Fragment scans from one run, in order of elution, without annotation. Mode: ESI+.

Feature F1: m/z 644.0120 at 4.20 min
<peaks>
271.961 / 0.125
296.857 / 0.094
353.958 / 0.125
435.962 / 0.127
478.266 / 0.107
520.973 / 0.105
540.019 / 0.090
582.007 / 0.175
582.077 / 0.207
602.034 / 0.370
603.020 / 0.161
604.033 / 0.157
637.974 / 0.099
644.012 / 1.000
</peaks>

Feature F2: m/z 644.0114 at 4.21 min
<peaks>
228.969 / 0.102
236.134 / 0.123
301.108 / 0.150
392.009 / 0.118
393.979 / 0.108
455.557 / 0.110
487.916 / 0.104
539.783 / 0.108
540.025 / 0.146
562.016 / 0.107
602.023 / 1.000
622.024 / 0.206
637.981 / 0.157
644.014 / 0.922
</peaks>

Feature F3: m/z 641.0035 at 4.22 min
<peaks>
297.955 / 0.058
328.006 / 0.082
412.936 / 0.072
424.120 / 0.058
440.768 / 0.064
469.928 / 0.091
517.997 / 0.091
518.865 / 0.061
535.059 / 0.066
542.078 / 0.075
602.023 / 1.000
602.367 / 0.081
615.947 / 0.077
641.001 / 0.131
</peaks>

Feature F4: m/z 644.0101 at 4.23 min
<peaks>
289.937 / 0.068
335.188 / 0.071
348.944 / 0.068
399.946 / 0.085
401.977 / 0.070
414.988 / 0.068
436.979 / 0.082
538.010 / 0.085
582.023 / 0.217
602.023 / 0.490
603.018 / 0.228
639.978 / 0.076
641.033 / 0.101
644.018 / 1.000
</peaks>

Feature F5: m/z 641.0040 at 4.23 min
<peaks>
219.065 / 0.079
320.986 / 0.112
352.013 / 0.075
392.929 / 0.068
393.019 / 0.076
498.945 / 0.067
541.304 / 0.067
562.005 / 0.098
582.076 / 0.089
602.020 / 1.000
603.031 / 0.147
622.030 / 0.067
637.980 / 0.093
641.013 / 0.337
</peaks>

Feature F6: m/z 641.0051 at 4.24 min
<peaks>
266.031 / 0.161
310.993 / 0.128
341.067 / 0.116
415.115 / 0.166
447.936 / 0.109
455.023 / 0.147
463.091 / 0.155
495.001 / 0.126
537.926 / 0.180
581.980 / 0.169
601.717 / 0.111
602.022 / 1.000
603.019 / 0.194
641.004 / 0.334
</peaks>

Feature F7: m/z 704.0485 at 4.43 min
<peaks>
227.060 / 0.086
337.102 / 0.128
340.992 / 0.128
370.819 / 0.157
537.228 / 0.136
556.765 / 0.126
563.505 / 0.163
588.979 / 0.139
602.018 / 0.170
642.871 / 0.099
644.007 / 1.000
645.016 / 0.095
656.995 / 0.107
664.989 / 0.105
</peaks>

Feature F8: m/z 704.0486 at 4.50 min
<peaks>
323.924 / 0.148
407.045 / 0.172
452.717 / 0.122
501.125 / 0.130
510.800 / 0.146
512.102 / 0.108
522.651 / 0.106
563.509 / 0.222
582.021 / 0.120
601.921 / 0.150
602.037 / 0.257
644.007 / 1.000
645.014 / 0.162
685.983 / 0.226
</peaks>

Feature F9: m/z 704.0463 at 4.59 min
<peaks>
207.940 / 0.164
224.918 / 0.137
245.111 / 0.236
253.894 / 0.182
393.026 / 0.150
411.035 / 0.196
562.507 / 0.135
567.078 / 0.133
586.751 / 0.192
602.027 / 0.150
604.298 / 0.146
618.867 / 0.170
644.011 / 1.000
645.009 / 0.192
</peaks>

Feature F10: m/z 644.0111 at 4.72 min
<peaks>
191.981 / 0.105
246.901 / 0.100
253.021 / 0.110
304.132 / 0.180
309.861 / 0.105
310.934 / 0.098
310.982 / 0.114
338.105 / 0.096
352.931 / 0.098
393.980 / 0.098
486.775 / 0.121
541.998 / 0.161
602.019 / 1.000
644.010 / 0.547
</peaks>

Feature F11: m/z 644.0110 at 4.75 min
<peaks>
170.951 / 0.132
188.015 / 0.118
309.951 / 0.110
330.996 / 0.124
359.169 / 0.113
404.311 / 0.115
455.009 / 0.253
501.998 / 0.126
538.008 / 0.297
543.112 / 0.126
602.023 / 1.000
602.095 / 0.107
603.025 / 0.189
644.005 / 0.697
</peaks>

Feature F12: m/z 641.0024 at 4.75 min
<peaks>
254.923 / 0.073
320.932 / 0.146
354.046 / 0.097
373.968 / 0.110
382.094 / 0.101
447.468 / 0.084
460.975 / 0.083
468.773 / 0.079
542.972 / 0.105
582.021 / 0.159
602.024 / 1.000
603.026 / 0.139
607.809 / 0.074
641.007 / 0.374
</peaks>

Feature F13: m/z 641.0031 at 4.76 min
<peaks>
115.063 / 0.094
211.119 / 0.118
353.030 / 0.089
430.158 / 0.123
453.988 / 0.085
581.224 / 0.094
582.056 / 0.085
595.175 / 0.115
600.533 / 0.087
602.019 / 1.000
603.003 / 0.128
603.042 / 0.100
623.055 / 0.090
641.012 / 0.229
</peaks>

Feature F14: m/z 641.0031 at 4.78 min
<peaks>
295.188 / 0.086
305.087 / 0.089
313.262 / 0.081
477.991 / 0.127
480.999 / 0.092
494.998 / 0.094
502.184 / 0.098
562.015 / 0.103
582.034 / 0.152
602.022 / 1.000
602.346 / 0.082
603.036 / 0.210
603.085 / 0.107
641.009 / 0.504
</peaks>

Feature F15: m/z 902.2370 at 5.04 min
<peaks>
267.042 / 0.149
279.344 / 0.145
281.207 / 0.396
304.926 / 0.190
311.267 / 0.172
325.275 / 1.000
326.269 / 0.226
501.899 / 0.143
598.710 / 0.147
643.994 / 0.522
644.040 / 0.368
647.018 / 0.157
679.965 / 0.161
688.993 / 0.139
</peaks>

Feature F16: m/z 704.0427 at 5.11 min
<peaks>
95.076 / 0.122
99.989 / 0.085
163.133 / 0.091
251.237 / 0.097
306.173 / 0.118
412.974 / 0.095
429.329 / 0.087
430.678 / 0.105
563.508 / 0.221
602.023 / 0.111
606.533 / 0.080
644.007 / 1.000
645.017 / 0.235
659.229 / 0.095
</peaks>

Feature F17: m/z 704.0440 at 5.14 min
<peaks>
176.887 / 0.076
415.129 / 0.073
495.392 / 0.081
563.502 / 0.394
564.520 / 0.160
565.515 / 0.075
612.145 / 0.084
618.643 / 0.070
644.004 / 1.000
644.041 / 0.520
644.203 / 0.078
644.994 / 0.160
662.935 / 0.071
685.024 / 0.087
</peaks>

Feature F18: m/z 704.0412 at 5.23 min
<peaks>
107.070 / 0.110
239.223 / 0.079
346.133 / 0.098
444.147 / 0.085
466.406 / 0.059
483.393 / 0.088
549.047 / 0.069
562.493 / 0.083
563.512 / 0.262
564.500 / 0.085
602.025 / 0.107
622.058 / 0.060
644.011 / 1.000
645.014 / 0.107
</peaks>

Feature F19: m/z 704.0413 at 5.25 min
<peaks>
137.134 / 0.115
383.729 / 0.118
499.008 / 0.108
563.505 / 0.513
564.516 / 0.284
589.526 / 0.116
605.050 / 0.138
621.685 / 0.149
643.938 / 0.170
644.009 / 1.000
644.130 / 0.177
645.012 / 0.291
646.012 / 0.152
668.512 / 0.177
</peaks>

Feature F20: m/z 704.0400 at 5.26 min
<peaks>
252.234 / 0.081
323.078 / 0.093
392.936 / 0.078
451.051 / 0.088
482.231 / 0.075
503.999 / 0.084
507.035 / 0.082
563.504 / 0.463
564.501 / 0.206
580.077 / 0.075
616.957 / 0.083
620.987 / 0.073
644.012 / 1.000
645.006 / 0.175
</peaks>

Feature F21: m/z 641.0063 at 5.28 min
<peaks>
130.086 / 0.257
279.978 / 0.240
301.223 / 0.208
331.975 / 0.194
455.952 / 0.177
465.092 / 0.230
496.953 / 0.225
562.019 / 0.203
574.917 / 0.196
582.208 / 0.179
602.013 / 1.000
602.980 / 0.303
603.020 / 0.300
604.031 / 0.191
</peaks>

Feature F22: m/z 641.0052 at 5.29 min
<peaks>
133.130 / 0.200
211.091 / 0.200
309.980 / 0.240
331.965 / 0.187
435.174 / 0.198
475.004 / 0.194
538.008 / 0.253
555.038 / 0.183
602.023 / 1.000
603.021 / 0.330
611.782 / 0.245
621.488 / 0.192
638.009 / 0.181
641.009 / 0.577
</peaks>

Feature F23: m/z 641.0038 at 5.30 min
<peaks>
291.895 / 0.152
312.086 / 0.122
328.005 / 0.125
358.850 / 0.152
538.024 / 0.172
546.209 / 0.152
548.096 / 0.155
562.021 / 0.136
582.032 / 0.133
599.960 / 0.125
601.065 / 0.128
602.022 / 1.000
603.013 / 0.213
603.054 / 0.185
</peaks>

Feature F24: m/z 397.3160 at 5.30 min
<peaks>
158.088 / 0.180
168.853 / 0.129
175.118 / 1.000
178.887 / 0.164
191.138 / 0.138
223.201 / 0.165
226.078 / 0.143
294.274 / 0.122
331.342 / 0.162
338.271 / 0.238
350.968 / 0.117
356.381 / 0.144
377.749 / 0.114
397.315 / 0.773
</peaks>

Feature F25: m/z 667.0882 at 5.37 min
<peaks>
115.084 / 0.102
125.994 / 0.023
141.071 / 0.020
385.302 / 0.030
622.022 / 1.000
622.154 / 0.023
622.960 / 0.022
623.019 / 0.194
623.073 / 0.033
624.036 / 0.035
649.542 / 0.023
665.565 / 0.030
</peaks>

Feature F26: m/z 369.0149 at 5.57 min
<peaks>
99.984 / 0.253
115.073 / 0.269
132.102 / 1.000
142.124 / 0.399
174.005 / 0.348
199.962 / 0.241
267.176 / 0.245
281.181 / 0.375
295.182 / 0.364
308.241 / 0.257
310.994 / 0.344
317.991 / 0.474
341.234 / 0.261
367.384 / 0.241
</peaks>

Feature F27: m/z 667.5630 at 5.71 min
<peaks>
115.084 / 0.187
159.077 / 0.035
265.247 / 0.044
349.274 / 0.037
351.291 / 0.035
369.307 / 0.056
385.304 / 0.041
404.326 / 0.044
438.328 / 0.042
540.005 / 0.108
622.023 / 1.000
623.021 / 0.184
623.095 / 0.034
624.047 / 0.029
</peaks>

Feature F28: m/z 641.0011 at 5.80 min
<peaks>
111.118 / 0.188
115.076 / 0.153
116.071 / 0.334
224.211 / 0.164
237.221 / 0.153
385.297 / 0.316
385.348 / 0.184
419.197 / 0.153
516.993 / 0.201
525.006 / 0.184
542.008 / 0.224
554.133 / 0.146
602.028 / 1.000
603.011 / 0.259
</peaks>

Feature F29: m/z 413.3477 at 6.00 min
<peaks>
97.075 / 0.166
116.065 / 0.160
129.099 / 0.304
130.094 / 0.180
131.931 / 0.146
158.092 / 0.703
158.119 / 0.173
175.114 / 0.318
238.218 / 0.166
354.290 / 0.344
396.312 / 0.266
397.322 / 0.257
411.352 / 0.279
413.342 / 1.000
</peaks>

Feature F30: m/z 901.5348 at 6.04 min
<peaks>
109.100 / 0.135
155.009 / 0.087
211.031 / 0.110
325.272 / 1.000
325.316 / 0.111
326.275 / 0.322
327.282 / 0.107
368.715 / 0.088
469.944 / 0.100
605.189 / 0.104
611.352 / 0.116
643.998 / 0.131
898.672 / 0.086
898.709 / 0.108
</peaks>

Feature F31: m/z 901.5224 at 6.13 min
<peaks>
258.852 / 0.158
269.170 / 0.169
293.207 / 0.199
325.272 / 1.000
326.277 / 0.488
327.269 / 0.143
352.975 / 0.165
560.153 / 0.148
574.170 / 0.152
592.998 / 0.154
616.856 / 0.188
713.976 / 0.144
816.360 / 0.143
817.054 / 0.146
</peaks>

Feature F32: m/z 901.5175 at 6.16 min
<peaks>
229.098 / 0.099
269.140 / 0.100
281.205 / 0.129
325.273 / 1.000
326.284 / 0.155
327.287 / 0.124
339.290 / 0.114
369.380 / 0.112
398.079 / 0.093
399.186 / 0.142
476.222 / 0.110
644.028 / 0.201
733.180 / 0.160
805.857 / 0.122
</peaks>

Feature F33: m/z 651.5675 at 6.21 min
<peaks>
115.088 / 1.000
115.148 / 0.204
116.072 / 0.400
123.116 / 0.179
133.098 / 0.275
237.220 / 0.343
238.228 / 0.216
333.262 / 0.184
334.315 / 0.181
351.300 / 0.653
352.285 / 0.670
369.317 / 0.179
370.320 / 0.263
387.319 / 0.374
</peaks>

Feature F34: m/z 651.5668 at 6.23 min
<peaks>
107.080 / 0.101
115.086 / 1.000
177.170 / 0.086
191.032 / 0.078
267.237 / 0.079
333.275 / 0.118
351.299 / 0.342
352.287 / 0.452
370.313 / 0.199
370.335 / 0.116
385.309 / 0.097
387.323 / 0.134
608.987 / 0.078
651.568 / 0.179
</peaks>

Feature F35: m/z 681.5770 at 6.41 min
<peaks>
115.085 / 1.000
116.069 / 0.395
125.067 / 0.194
133.094 / 0.189
141.064 / 0.185
279.267 / 0.220
349.286 / 0.233
350.285 / 0.244
367.288 / 0.206
368.281 / 0.222
385.301 / 0.645
403.319 / 0.328
417.324 / 0.265
681.574 / 0.835
</peaks>

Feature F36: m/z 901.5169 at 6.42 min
<peaks>
98.984 / 0.080
115.075 / 0.069
149.132 / 0.136
228.833 / 0.077
260.931 / 0.073
311.256 / 0.068
315.161 / 0.072
325.273 / 1.000
326.274 / 0.237
378.120 / 0.072
434.344 / 0.064
507.445 / 0.064
533.213 / 0.070
622.026 / 0.068
</peaks>

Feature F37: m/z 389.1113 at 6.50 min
<peaks>
135.075 / 0.165
193.941 / 0.135
207.027 / 0.484
223.064 / 0.452
225.043 / 1.000
226.051 / 0.139
227.033 / 0.285
263.085 / 0.174
266.007 / 0.132
267.150 / 0.185
281.053 / 0.451
285.009 / 0.147
299.063 / 0.149
370.133 / 0.134
</peaks>

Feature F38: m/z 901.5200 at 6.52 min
<peaks>
107.086 / 0.069
184.074 / 0.082
202.111 / 0.082
229.037 / 0.108
234.977 / 0.075
247.053 / 0.079
325.271 / 1.000
326.281 / 0.154
333.060 / 0.067
340.286 / 0.107
382.228 / 0.074
514.267 / 0.075
587.375 / 0.068
839.415 / 0.078
</peaks>

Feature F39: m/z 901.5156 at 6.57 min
<peaks>
97.099 / 0.156
142.952 / 0.152
240.242 / 0.147
248.146 / 0.142
325.273 / 1.000
326.216 / 0.157
326.275 / 0.243
339.282 / 0.286
395.064 / 0.171
439.104 / 0.149
461.281 / 0.156
527.228 / 0.164
545.334 / 0.156
563.535 / 0.172
</peaks>

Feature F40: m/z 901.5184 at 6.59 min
<peaks>
101.108 / 0.121
146.024 / 0.078
325.275 / 1.000
326.276 / 0.381
337.293 / 0.077
421.338 / 0.073
455.213 / 0.066
575.518 / 0.106
603.401 / 0.073
622.022 / 0.118
644.010 / 0.145
761.440 / 0.078
815.081 / 0.065
898.709 / 0.070
</peaks>

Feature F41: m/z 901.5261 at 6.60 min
<peaks>
97.103 / 0.101
129.090 / 0.064
135.117 / 0.078
165.057 / 0.068
266.179 / 0.071
278.166 / 0.075
296.190 / 0.075
325.272 / 1.000
326.279 / 0.288
337.289 / 0.104
449.155 / 0.066
452.239 / 0.075
550.948 / 0.084
898.717 / 0.075
</peaks>

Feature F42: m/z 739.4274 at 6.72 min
<peaks>
125.096 / 0.116
164.006 / 0.159
195.004 / 0.115
198.963 / 0.135
213.160 / 0.122
259.076 / 0.152
325.295 / 0.124
413.350 / 0.176
423.295 / 0.125
507.902 / 0.119
549.497 / 0.143
599.512 / 0.211
705.515 / 0.139
739.428 / 1.000
</peaks>

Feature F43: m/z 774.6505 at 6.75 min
<peaks>
184.073 / 0.454
225.061 / 0.164
325.200 / 0.175
325.271 / 0.158
355.366 / 0.154
425.336 / 0.156
439.365 / 1.000
440.364 / 0.191
440.511 / 0.247
450.177 / 0.151
499.304 / 0.151
523.049 / 0.162
711.525 / 0.314
737.528 / 0.296
</peaks>

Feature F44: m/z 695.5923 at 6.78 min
<peaks>
115.085 / 0.814
133.099 / 0.216
363.298 / 0.284
375.297 / 0.459
376.278 / 0.232
394.295 / 0.386
400.321 / 0.358
411.318 / 0.614
417.330 / 0.300
429.335 / 0.287
523.462 / 0.374
550.496 / 0.253
693.571 / 1.000
695.582 / 0.301
</peaks>

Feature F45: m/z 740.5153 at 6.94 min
<peaks>
105.058 / 0.245
120.978 / 0.229
121.099 / 0.291
195.007 / 0.238
198.973 / 0.241
265.256 / 0.310
303.226 / 0.174
381.268 / 0.252
414.355 / 0.259
549.505 / 0.229
577.519 / 0.172
599.495 / 0.310
603.536 / 1.000
697.490 / 0.170
</peaks>

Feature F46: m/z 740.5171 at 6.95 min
<peaks>
120.967 / 0.161
123.117 / 0.151
164.005 / 0.355
195.004 / 0.179
216.982 / 0.157
233.228 / 0.149
320.139 / 0.123
413.211 / 0.112
413.349 / 0.128
478.380 / 0.134
492.781 / 0.143
577.512 / 0.231
603.535 / 1.000
698.477 / 0.147
</peaks>

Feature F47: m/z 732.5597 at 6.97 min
<peaks>
111.118 / 0.162
135.118 / 0.149
184.072 / 1.000
186.077 / 0.126
290.092 / 0.177
313.266 / 0.111
355.281 / 0.150
414.278 / 0.109
589.528 / 0.438
590.524 / 0.292
603.534 / 0.106
647.525 / 0.126
695.526 / 0.186
730.544 / 0.158
</peaks>

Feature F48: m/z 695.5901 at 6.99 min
<peaks>
115.084 / 1.000
133.097 / 0.138
159.076 / 0.169
375.298 / 0.140
376.290 / 0.190
397.343 / 0.193
411.321 / 0.548
412.311 / 0.184
429.335 / 0.373
523.469 / 0.304
524.480 / 0.177
551.498 / 0.219
693.577 / 0.642
695.586 / 0.330
</peaks>

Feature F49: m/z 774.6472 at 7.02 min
<peaks>
100.949 / 0.101
111.116 / 0.142
157.082 / 0.119
175.120 / 0.114
184.084 / 0.118
213.037 / 0.102
340.182 / 0.129
357.138 / 0.101
425.345 / 0.116
439.363 / 1.000
493.216 / 0.109
563.508 / 0.119
581.304 / 0.105
774.657 / 0.132
</peaks>

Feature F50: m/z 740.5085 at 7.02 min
<peaks>
112.074 / 0.200
135.117 / 0.172
153.128 / 0.176
164.008 / 0.585
195.004 / 0.254
413.344 / 0.332
414.339 / 0.237
493.294 / 0.193
497.228 / 0.198
575.506 / 0.255
577.516 / 0.509
598.483 / 0.241
603.538 / 1.000
738.499 / 0.379
</peaks>

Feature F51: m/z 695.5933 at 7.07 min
<peaks>
115.086 / 1.000
116.065 / 0.194
133.097 / 0.237
141.063 / 0.237
375.300 / 0.342
394.291 / 0.234
397.337 / 0.276
411.325 / 0.580
412.313 / 0.237
429.333 / 0.481
523.480 / 0.335
551.491 / 0.276
693.580 / 0.534
695.586 / 0.347
</peaks>

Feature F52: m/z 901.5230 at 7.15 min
<peaks>
229.059 / 0.046
251.233 / 0.041
282.225 / 0.043
313.273 / 0.056
325.272 / 1.000
326.279 / 0.113
339.286 / 0.064
341.306 / 0.049
383.328 / 0.065
385.295 / 0.049
560.399 / 0.048
575.494 / 0.108
695.518 / 0.041
898.633 / 0.040
</peaks>

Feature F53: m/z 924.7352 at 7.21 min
<peaks>
112.050 / 0.471
115.088 / 0.602
258.144 / 0.704
284.208 / 0.519
325.272 / 1.000
336.230 / 0.568
349.291 / 0.631
364.277 / 0.660
369.294 / 0.524
385.304 / 0.534
415.323 / 0.646
666.666 / 0.553
712.580 / 0.505
778.010 / 0.514
</peaks>

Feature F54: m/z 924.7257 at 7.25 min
<peaks>
130.048 / 0.230
232.095 / 0.232
318.096 / 0.223
370.315 / 0.269
385.297 / 0.321
396.371 / 0.213
403.311 / 0.230
407.159 / 0.237
599.228 / 0.876
667.563 / 0.675
674.195 / 0.220
733.311 / 0.251
907.686 / 0.220
924.727 / 1.000
</peaks>

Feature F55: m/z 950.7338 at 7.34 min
<peaks>
313.199 / 0.134
319.270 / 0.128
383.260 / 0.130
397.338 / 0.123
399.191 / 0.137
406.311 / 0.121
413.211 / 0.141
439.316 / 0.147
549.489 / 0.694
550.496 / 0.187
622.304 / 0.123
667.558 / 0.126
668.504 / 0.157
950.736 / 1.000
</peaks>

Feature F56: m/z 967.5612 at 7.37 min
<peaks>
181.111 / 0.132
325.273 / 0.068
552.281 / 0.064
565.111 / 0.106
586.352 / 0.071
590.808 / 0.105
603.547 / 0.070
660.551 / 0.073
663.140 / 0.071
680.570 / 0.082
713.439 / 0.075
722.927 / 0.070
725.547 / 0.090
967.556 / 1.000
</peaks>

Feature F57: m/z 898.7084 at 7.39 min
<peaks>
115.091 / 0.056
149.136 / 0.047
202.124 / 0.054
240.157 / 0.076
241.179 / 0.050
256.954 / 0.049
325.272 / 1.000
326.279 / 0.107
332.274 / 0.055
575.488 / 0.052
575.555 / 0.047
653.535 / 0.048
896.692 / 0.077
898.704 / 0.104
</peaks>

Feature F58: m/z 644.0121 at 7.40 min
<peaks>
107.091 / 0.131
115.084 / 1.000
116.073 / 0.203
123.115 / 0.168
130.089 / 0.249
251.227 / 0.138
333.287 / 0.177
349.285 / 0.149
367.290 / 0.198
368.288 / 0.131
385.315 / 0.188
403.330 / 0.216
623.539 / 0.144
641.548 / 0.149
</peaks>

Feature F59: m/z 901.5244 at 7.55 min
<peaks>
199.147 / 0.042
213.065 / 0.038
228.163 / 0.037
313.096 / 0.039
323.272 / 0.040
325.272 / 1.000
326.277 / 0.295
343.277 / 0.040
386.349 / 0.049
461.269 / 0.038
575.514 / 0.097
897.687 / 0.050
898.712 / 0.121
899.690 / 0.063
</peaks>

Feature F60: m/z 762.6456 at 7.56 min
<peaks>
120.966 / 0.135
164.005 / 0.145
184.073 / 1.000
185.059 / 0.097
413.344 / 0.225
425.349 / 0.430
427.350 / 0.112
439.362 / 0.354
453.378 / 0.155
563.508 / 0.095
603.539 / 0.128
625.512 / 0.141
723.486 / 0.101
762.647 / 0.306
</peaks>

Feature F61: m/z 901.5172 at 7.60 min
<peaks>
115.086 / 0.067
133.099 / 0.064
222.202 / 0.046
325.231 / 0.053
325.273 / 1.000
326.275 / 0.343
339.289 / 0.077
369.279 / 0.051
386.312 / 0.047
575.498 / 0.067
654.550 / 0.050
897.697 / 0.079
898.700 / 0.110
899.703 / 0.094
</peaks>

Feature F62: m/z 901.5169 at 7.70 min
<peaks>
228.106 / 0.046
311.255 / 0.085
325.273 / 1.000
326.278 / 0.294
339.287 / 0.044
341.109 / 0.049
401.062 / 0.049
575.528 / 0.046
590.505 / 0.046
641.529 / 0.054
653.531 / 0.052
654.555 / 0.043
898.685 / 0.086
899.718 / 0.134
</peaks>

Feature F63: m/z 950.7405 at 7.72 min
<peaks>
367.294 / 0.312
399.186 / 0.209
420.219 / 0.188
536.471 / 0.263
549.487 / 1.000
550.492 / 0.468
551.496 / 0.196
563.501 / 0.263
667.545 / 0.231
668.555 / 0.196
669.566 / 0.206
679.573 / 0.188
680.554 / 0.181
950.740 / 0.988
</peaks>

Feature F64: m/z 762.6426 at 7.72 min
<peaks>
164.010 / 0.153
184.073 / 1.000
185.076 / 0.251
413.348 / 0.345
425.346 / 0.417
427.362 / 0.389
439.362 / 0.632
440.370 / 0.291
441.361 / 0.294
453.376 / 0.212
478.225 / 0.187
603.530 / 0.235
625.519 / 0.255
725.555 / 0.222
</peaks>

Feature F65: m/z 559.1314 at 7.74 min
<peaks>
129.097 / 0.060
223.067 / 0.050
225.040 / 0.069
226.057 / 0.115
282.055 / 0.047
284.057 / 0.055
284.999 / 0.065
287.011 / 0.151
299.063 / 0.089
301.056 / 0.073
357.064 / 0.225
361.035 / 0.062
362.026 / 0.048
559.134 / 1.000
</peaks>

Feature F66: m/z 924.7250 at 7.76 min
<peaks>
202.121 / 0.133
325.271 / 0.206
349.288 / 0.154
354.240 / 0.203
403.315 / 0.209
415.313 / 0.167
416.313 / 0.142
455.331 / 0.144
667.548 / 0.174
668.562 / 0.177
679.556 / 0.306
680.567 / 0.169
906.715 / 0.147
924.729 / 1.000
</peaks>

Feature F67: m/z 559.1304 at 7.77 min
<peaks>
166.087 / 0.104
172.006 / 0.123
214.110 / 0.110
225.057 / 0.162
227.042 / 0.133
268.999 / 0.135
269.994 / 0.153
284.058 / 0.177
287.005 / 0.113
300.061 / 0.104
357.063 / 0.222
358.068 / 0.131
372.115 / 0.107
559.131 / 1.000
</peaks>

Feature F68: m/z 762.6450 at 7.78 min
<peaks>
145.102 / 0.074
184.074 / 1.000
413.347 / 0.152
414.358 / 0.069
425.348 / 0.486
426.350 / 0.142
427.362 / 0.234
439.364 / 0.404
440.365 / 0.084
480.380 / 0.059
725.550 / 0.100
759.570 / 0.065
760.498 / 0.069
762.646 / 0.241
</peaks>

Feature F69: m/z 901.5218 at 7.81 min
<peaks>
95.083 / 0.068
142.048 / 0.051
171.074 / 0.045
211.037 / 0.044
325.274 / 1.000
326.272 / 0.203
340.283 / 0.055
369.325 / 0.073
415.317 / 0.062
642.538 / 0.083
696.526 / 0.053
898.702 / 0.126
899.614 / 0.056
899.711 / 0.133
</peaks>

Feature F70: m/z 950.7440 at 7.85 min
<peaks>
115.087 / 0.410
266.179 / 0.263
301.217 / 0.268
327.225 / 0.163
385.311 / 0.325
386.297 / 0.215
399.185 / 0.173
524.480 / 0.175
535.461 / 0.183
549.486 / 1.000
550.490 / 0.465
680.559 / 0.312
946.728 / 0.196
950.738 / 0.852
</peaks>

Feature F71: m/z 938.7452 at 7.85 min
<peaks>
107.082 / 0.152
121.103 / 0.131
145.098 / 0.161
286.201 / 0.126
354.234 / 0.157
367.291 / 0.154
369.307 / 0.180
397.314 / 0.159
655.507 / 0.149
679.571 / 0.206
683.571 / 0.147
935.744 / 0.155
936.722 / 0.257
938.743 / 1.000
</peaks>

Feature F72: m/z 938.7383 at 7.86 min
<peaks>
97.067 / 0.236
115.086 / 0.501
145.094 / 0.232
205.193 / 0.204
237.226 / 0.269
353.312 / 0.200
403.324 / 0.245
416.311 / 0.189
653.541 / 0.243
660.477 / 0.308
679.577 / 0.285
935.752 / 0.227
936.760 / 0.281
938.745 / 1.000
</peaks>

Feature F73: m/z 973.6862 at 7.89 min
<peaks>
96.037 / 0.126
163.147 / 0.212
229.061 / 0.188
284.185 / 0.182
327.226 / 0.178
328.228 / 0.235
399.177 / 0.144
425.208 / 0.195
549.484 / 1.000
550.485 / 0.221
551.467 / 0.124
564.511 / 0.126
575.494 / 0.171
576.504 / 0.192
</peaks>

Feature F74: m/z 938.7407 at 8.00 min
<peaks>
101.069 / 0.224
115.084 / 0.433
184.103 / 0.190
225.220 / 0.202
349.008 / 0.188
355.274 / 0.178
380.200 / 0.173
385.299 / 0.204
415.309 / 0.456
603.566 / 0.193
635.475 / 0.214
673.557 / 0.176
920.726 / 0.260
938.737 / 1.000
</peaks>

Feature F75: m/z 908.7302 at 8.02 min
<peaks>
115.083 / 0.194
237.219 / 0.134
256.262 / 0.114
351.297 / 0.223
352.276 / 0.121
353.280 / 0.205
371.304 / 0.116
381.303 / 0.121
397.336 / 0.118
650.501 / 0.155
904.728 / 0.114
905.719 / 0.121
906.757 / 0.213
908.727 / 1.000
</peaks>

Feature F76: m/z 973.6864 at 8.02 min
<peaks>
127.041 / 0.115
132.067 / 0.192
137.066 / 0.129
270.142 / 0.110
399.187 / 0.175
418.247 / 0.110
425.210 / 0.363
549.484 / 1.000
550.485 / 0.435
551.489 / 0.110
563.493 / 0.113
575.499 / 0.663
576.511 / 0.260
577.510 / 0.149
</peaks>

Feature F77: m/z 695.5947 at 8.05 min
<peaks>
109.099 / 0.305
115.085 / 0.688
116.091 / 0.194
282.271 / 0.140
378.315 / 0.185
399.316 / 0.357
417.331 / 0.234
418.330 / 0.146
523.471 / 1.000
524.475 / 0.277
550.490 / 0.324
551.492 / 0.873
693.568 / 0.133
695.593 / 0.623
</peaks>

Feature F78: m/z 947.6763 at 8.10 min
<peaks>
237.223 / 0.122
284.181 / 0.196
369.315 / 0.152
385.313 / 0.144
399.188 / 0.289
523.475 / 0.165
549.493 / 1.000
550.487 / 0.462
551.504 / 0.177
563.522 / 0.138
667.567 / 0.155
668.493 / 0.164
668.567 / 0.193
686.505 / 0.154
</peaks>

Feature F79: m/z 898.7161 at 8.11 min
<peaks>
115.096 / 0.126
233.224 / 0.144
325.273 / 1.000
326.274 / 0.497
385.307 / 0.178
403.320 / 0.112
575.491 / 0.132
614.522 / 0.142
641.556 / 0.131
642.550 / 0.128
660.485 / 0.117
895.714 / 0.166
896.722 / 0.229
898.710 / 0.466
</peaks>

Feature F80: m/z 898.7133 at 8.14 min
<peaks>
115.083 / 0.115
143.085 / 0.093
184.068 / 0.117
269.192 / 0.090
325.270 / 1.000
326.274 / 0.256
339.301 / 0.132
367.293 / 0.086
462.269 / 0.085
575.496 / 0.110
641.543 / 0.223
653.556 / 0.164
895.718 / 0.085
896.712 / 0.095
</peaks>

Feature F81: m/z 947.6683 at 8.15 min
<peaks>
114.060 / 0.139
202.116 / 0.117
236.162 / 0.111
248.156 / 0.114
258.176 / 0.158
301.196 / 0.116
399.187 / 0.241
403.312 / 0.113
415.314 / 0.155
521.460 / 0.131
549.488 / 1.000
550.497 / 0.285
563.491 / 0.131
705.574 / 0.142
</peaks>

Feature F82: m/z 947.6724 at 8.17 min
<peaks>
128.072 / 0.076
258.173 / 0.134
399.191 / 0.103
415.323 / 0.095
453.299 / 0.098
523.463 / 0.080
535.486 / 0.086
549.483 / 1.000
550.482 / 0.398
551.517 / 0.089
651.406 / 0.077
667.558 / 0.184
669.573 / 0.146
679.571 / 0.084
</peaks>

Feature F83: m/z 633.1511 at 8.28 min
<peaks>
223.065 / 0.088
224.064 / 0.067
225.056 / 0.128
281.050 / 0.063
285.010 / 0.068
287.009 / 0.094
299.062 / 0.081
325.281 / 0.054
355.062 / 0.062
356.067 / 0.101
357.068 / 0.095
359.059 / 0.053
535.459 / 0.083
633.150 / 1.000
</peaks>

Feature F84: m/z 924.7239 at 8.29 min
<peaks>
99.094 / 0.152
258.174 / 0.166
285.185 / 0.160
325.278 / 0.154
385.309 / 0.276
397.325 / 0.176
454.333 / 0.145
472.343 / 0.153
640.524 / 0.140
653.551 / 0.214
667.556 / 0.386
679.550 / 0.258
922.742 / 0.144
924.731 / 1.000
</peaks>

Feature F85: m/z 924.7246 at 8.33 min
<peaks>
115.087 / 0.180
217.104 / 0.141
367.308 / 0.096
385.299 / 0.132
386.319 / 0.104
415.322 / 0.120
667.561 / 0.249
668.548 / 0.145
679.553 / 0.097
686.495 / 0.087
907.721 / 0.102
922.001 / 0.159
922.712 / 0.188
924.718 / 1.000
</peaks>

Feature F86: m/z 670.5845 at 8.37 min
<peaks>
115.085 / 0.954
116.066 / 0.384
133.099 / 0.469
159.076 / 0.355
349.287 / 0.495
350.270 / 0.503
367.293 / 0.323
385.304 / 0.822
386.309 / 0.268
403.315 / 0.486
549.489 / 0.793
575.505 / 1.000
622.024 / 0.448
667.571 / 0.678
</peaks>

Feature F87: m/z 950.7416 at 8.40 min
<peaks>
115.085 / 0.164
239.239 / 0.212
399.183 / 0.387
401.196 / 0.161
416.274 / 0.177
523.472 / 0.274
549.492 / 0.854
550.486 / 0.318
650.537 / 0.187
667.564 / 0.286
668.500 / 0.192
668.561 / 0.163
679.565 / 0.185
950.742 / 1.000
</peaks>

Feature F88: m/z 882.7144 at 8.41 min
<peaks>
115.084 / 0.545
168.117 / 0.304
184.070 / 0.263
195.008 / 0.278
351.298 / 0.351
375.212 / 0.233
390.251 / 0.222
461.266 / 0.249
625.568 / 0.304
640.493 / 0.224
878.708 / 0.398
879.704 / 0.559
880.730 / 0.929
882.716 / 1.000
</peaks>

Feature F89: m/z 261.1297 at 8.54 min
<peaks>
152.024 / 0.132
165.136 / 0.131
170.100 / 0.137
185.101 / 0.117
204.093 / 0.103
230.139 / 0.100
232.112 / 0.070
261.129 / 1.000
</peaks>

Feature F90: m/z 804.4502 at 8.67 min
<peaks>
101.073 / 0.139
153.125 / 0.061
227.184 / 0.075
246.097 / 0.068
251.244 / 0.085
325.271 / 0.075
353.165 / 0.061
379.342 / 0.061
385.167 / 0.077
451.295 / 0.060
487.154 / 0.095
563.505 / 1.000
564.513 / 0.385
565.498 / 0.167
</peaks>

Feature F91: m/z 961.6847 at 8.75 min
<peaks>
155.081 / 0.075
258.165 / 0.087
301.210 / 0.278
399.191 / 0.347
400.187 / 0.116
535.475 / 0.072
549.491 / 0.148
561.486 / 0.061
563.448 / 0.058
563.503 / 1.000
564.505 / 0.396
565.513 / 0.069
566.510 / 0.058
961.674 / 0.073
</peaks>

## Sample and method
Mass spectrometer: maXis
Sample: run type: blank; method: reverse phase C18, ESI positive, maXis Q-TOF
Dataset: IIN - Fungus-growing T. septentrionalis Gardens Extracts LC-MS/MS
